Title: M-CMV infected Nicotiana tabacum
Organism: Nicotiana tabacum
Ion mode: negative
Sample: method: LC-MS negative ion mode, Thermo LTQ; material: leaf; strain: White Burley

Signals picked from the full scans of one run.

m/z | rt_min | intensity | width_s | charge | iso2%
373.0 | 5.36 | 3.8e4 | 2 | - | -
613.5 | 5.36 | 9.4e3 | 3 | 1 | -
577.5 | 5.36 | 7.6e4 | 2 | 1 | 11
677.1 | 5.36 | 2.9e4 | 2 | 1 | 13
627.6 | 5.36 | 1.5e4 | 2 | 1 | 16
269.3 | 5.37 | 6.7e4 | 2 | 1 | 20
747.6 | 5.37 | 1.2e4 | 11 | - | -
685.6 | 5.37 | 1.1e4 | 3 | 1 | 15
235.3 | 5.37 | 7.9e3 | 2 | - | -
431.3 | 5.38 | 5.4e4 | 3 | 1 | -
914.4 | 5.38 | 3.5e4 | 14 | - | -
641.6 | 5.38 | 3.5e4 | 2 | 1 | 11
321.3 | 5.38 | 1.5e4 | 2 | - | -
421.5 | 5.38 | 8.3e3 | 2 | - | -
254.5 | 5.38 | 5.9e6 | 2 | 1 | 2
253.7 | 5.38 | 1.9e6 | 2 | - | -
252.9 | 5.38 | 6.4e5 | 2 | - | -
509.4 | 5.38 | 3.0e5 | 2 | 1 | 6
508.5 | 5.38 | 1.5e5 | 2 | - | -
507.6 | 5.38 | 8.3e4 | 2 | - | -
353.4 | 5.38 | 5.7e4 | 3 | 1 | -
300.3 | 5.38 | 2.9e4 | 2 | - | -
819.5 | 5.38 | 8.3e3 | 5 | - | -
353.2 | 5.39 | 3.8e4 | 3 | 1 | -
505.4 | 5.39 | 2.9e4 | 2 | - | -
251.4 | 5.39 | 2.0e4 | 3 | - | -
506.4 | 5.39 | 1.8e4 | 1 | - | -
227.3 | 5.40 | 1.2e5 | 2 | 1 | 2
655.5 | 5.40 | 1.0e5 | 2 | 1 | -
653.5 | 5.40 | 2.3e4 | 2 | 1 | -
277.3 | 5.40 | 3.5e5 | 1 | 1 | 4
913.4 | 5.40 | 7.7e4 | 13 | - | -
397.3 | 5.40 | 2.9e4 | 2 | 1 | 21
369.2 | 5.40 | 7.5e3 | 3 | - | -
295.4 | 5.41 | 5.7e4 | 2 | 1 | -
635.1 | 5.41 | 1.5e4 | 2 | 1 | -
187.2 | 5.41 | 1.5e4 | 2 | - | -
723.6 | 5.41 | 1.0e4 | 3 | 1 | -
699.6 | 5.41 | 9.2e3 | 3 | - | -
669.5 | 5.42 | 1.9e5 | 2 | 1 | 12
386.9 | 5.42 | 4.7e4 | 2 | 1 | 12
334.5 | 5.42 | 3.1e4 | 2 | - | -
595.5 | 5.42 | 2.0e4 | 2 | 1 | -
441.4 | 5.42 | 1.4e4 | 2 | 1 | -
657.8 | 5.42 | 9.4e3 | 2 | - | -
325.3 | 5.42 | 2.4e5 | 2 | 1 | 12
667.6 | 5.42 | 1.0e4 | 3 | - | -
725.6 | 5.42 | 7.9e3 | 3 | 1 | -
221.3 | 5.42 | 7.5e3 | 2 | 1 | -
293.3 | 5.43 | 1.0e5 | 2 | 1 | -
579.5 | 5.43 | 2.1e4 | 2 | 1 | 13
476.5 | 5.43 | 1.0e4 | 2 | 1 | 20
912.8 | 5.43 | 8.3e3 | 5 | - | -
663.1 | 5.43 | 7.6e3 | 2 | 1 | -
171.2 | 5.44 | 4.8e4 | 2 | 1 | -
683.6 | 5.44 | 3.9e4 | 2 | 1 | -
681.5 | 5.44 | 3.5e4 | 2 | 1 | -
157.2 | 5.44 | 1.7e4 | 3 | - | -
329.3 | 5.44 | 1.0e4 | 3 | - | -
301.4 | 5.44 | 4.7e4 | 2 | 1 | -
244.3 | 5.45 | 7.9e3 | 2 | - | -
271.4 | 5.46 | 2.2e5 | 2 | 1 | 3
433.3 | 5.46 | 1.0e5 | 3 | 1 | 7
695.6 | 5.46 | 7.4e4 | 2 | 1 | -
270.7 | 5.46 | 4.3e4 | 3 | - | -
485.3 | 5.46 | 2.9e4 | 2 | 1 | -
653.5 | 5.46 | 2.4e4 | 2 | 1 | -
269.4 | 5.46 | 1.6e4 | 6 | - | -
953.3 | 5.46 | 1.3e4 | 10 | - | -
379.5 | 5.46 | 7.7e3 | 3 | - | -
697.6 | 5.46 | 3.6e4 | 2 | 1 | -
507.4 | 5.46 | 2.1e4 | 2 | - | -
841.7 | 5.46 | 1.5e4 | 6 | 1 | -
843.7 | 5.46 | 1.2e4 | 6 | - | -
481.4 | 5.47 | 8.7e4 | 2 | 1 | -
241.4 | 5.47 | 4.8e4 | 2 | - | -
242.3 | 5.47 | 1.6e4 | 3 | 1 | -
299.4 | 5.47 | 1.6e4 | 2 | 1 | -
957.4 | 5.48 | 8.3e3 | 8 | 1 | -
935.4 | 5.49 | 3.3e5 | 7 | 1 | -
279.3 | 5.49 | 2.4e5 | 2 | 1 | -
339.3 | 5.49 | 1.2e5 | 2 | 1 | 8
400.9 | 5.49 | 1.7e4 | 3 | 1 | -
394.4 | 5.49 | 1.2e4 | 2 | - | -
457.5 | 5.49 | 7.6e3 | 2 | - | -
555.4 | 5.49 | 9.0e4 | 2 | 1 | 11
483.4 | 5.49 | 8.1e4 | 2 | - | -
775.3 | 5.49 | 2.5e4 | 8 | 1 | -
369.3 | 5.49 | 8.1e3 | 4 | - | -
371.3 | 5.49 | 7.5e3 | 4 | - | -
337.4 | 5.50 | 2.8e4 | 2 | - | -
723.6 | 5.50 | 7.9e3 | 3 | - | -
833.7 | 5.51 | 4.0e4 | 7 | - | -
471.5 | 5.51 | 1.8e4 | 2 | 1 | -
447.5 | 5.51 | 1.7e4 | 6 | - | -
571.5 | 5.51 | 1.6e5 | 2 | 1 | 7
675.4 | 5.51 | 7.4e4 | 2 | 1 | -
831.6 | 5.51 | 4.4e4 | 8 | - | -
645.7 | 5.51 | 1.7e4 | 20 | - | -
669.6 | 5.51 | 1.5e4 | 2 | - | -
